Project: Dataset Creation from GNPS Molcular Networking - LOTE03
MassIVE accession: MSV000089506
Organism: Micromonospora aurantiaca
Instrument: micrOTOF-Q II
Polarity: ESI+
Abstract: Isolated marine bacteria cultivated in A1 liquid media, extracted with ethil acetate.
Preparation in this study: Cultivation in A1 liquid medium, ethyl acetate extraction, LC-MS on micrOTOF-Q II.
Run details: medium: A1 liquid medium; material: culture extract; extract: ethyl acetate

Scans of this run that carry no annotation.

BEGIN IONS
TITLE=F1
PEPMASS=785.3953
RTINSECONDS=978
105.071 12
112.113 13
134.095 8
273.200 7
277.154 38
278.152 8
466.236 100
467.242 38
468.249 15
480.245 14
481.240 14
681.320 6
769.376 8
785.389 24
END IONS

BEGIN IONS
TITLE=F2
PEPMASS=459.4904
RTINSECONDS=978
106.088 40
123.101 45
230.249 100
297.100 34
303.071 55
311.223 45
322.116 38
356.156 38
362.184 34
367.226 58
389.282 76
407.263 50
444.247 71
459.489 76
END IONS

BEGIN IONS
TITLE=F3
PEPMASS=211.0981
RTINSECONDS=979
113.040 3
114.043 3
115.055 100
116.057 13
117.057 3
139.056 7
140.053 32
141.058 8
142.067 6
166.067 2
167.068 4
168.074 7
169.082 13
211.097 5
END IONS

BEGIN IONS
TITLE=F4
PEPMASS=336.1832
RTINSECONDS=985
95.082 2
104.051 14
105.035 20
106.058 4
130.066 2
132.047 100
133.060 8
150.057 18
300.159 5
301.191 2
317.207 2
318.169 3
319.196 4
336.181 5
END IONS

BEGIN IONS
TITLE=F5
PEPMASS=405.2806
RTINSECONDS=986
105.070 8
107.085 7
119.087 5
315.262 5
323.240 12
333.271 38
334.277 7
341.249 19
351.255 46
352.249 11
369.247 80
370.247 21
387.257 100
388.259 21
END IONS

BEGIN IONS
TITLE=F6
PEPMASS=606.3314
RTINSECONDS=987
119.074 3
128.110 5
134.101 19
290.151 2
314.171 2
317.188 100
318.191 23
348.182 4
451.235 24
452.236 7
468.285 2
END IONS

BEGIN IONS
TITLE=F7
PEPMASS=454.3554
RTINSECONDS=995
279.132 18
316.100 8
321.146 8
352.257 7
355.259 15
370.698 7
373.253 7
375.070 8
397.293 12
435.238 8
436.264 8
452.349 100
452.507 12
454.357 68
END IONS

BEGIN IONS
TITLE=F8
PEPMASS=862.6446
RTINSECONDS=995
454.358 96
455.360 100
456.363 22
457.357 3
END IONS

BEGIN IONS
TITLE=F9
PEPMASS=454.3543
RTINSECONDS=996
105.082 11
138.058 11
143.075 14
279.122 21
289.142 17
315.221 11
317.310 13
322.155 13
337.267 20
355.255 13
382.343 10
393.264 10
452.125 10
452.339 100
END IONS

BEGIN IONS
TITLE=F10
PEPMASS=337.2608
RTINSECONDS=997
103.068 25
123.111 30
132.040 30
264.112 28
293.215 30
294.186 25
297.141 24
297.230 24
303.158 60
317.220 36
319.235 100
320.221 23
321.152 36
321.236 25
END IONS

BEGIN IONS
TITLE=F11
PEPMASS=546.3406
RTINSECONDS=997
95.080 5
120.045 100
138.059 11
337.259 5
353.251 9
354.235 6
355.266 88
356.267 22
371.267 15
372.254 12
373.272 63
374.277 8
390.246 4
544.317 5
END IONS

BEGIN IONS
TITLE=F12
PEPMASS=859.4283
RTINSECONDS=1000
419.201 14
434.232 36
435.237 34
452.338 26
453.345 11
454.354 100
455.347 10
497.241 20
498.243 17
523.263 9
525.239 20
540.278 34
541.280 57
542.284 18
END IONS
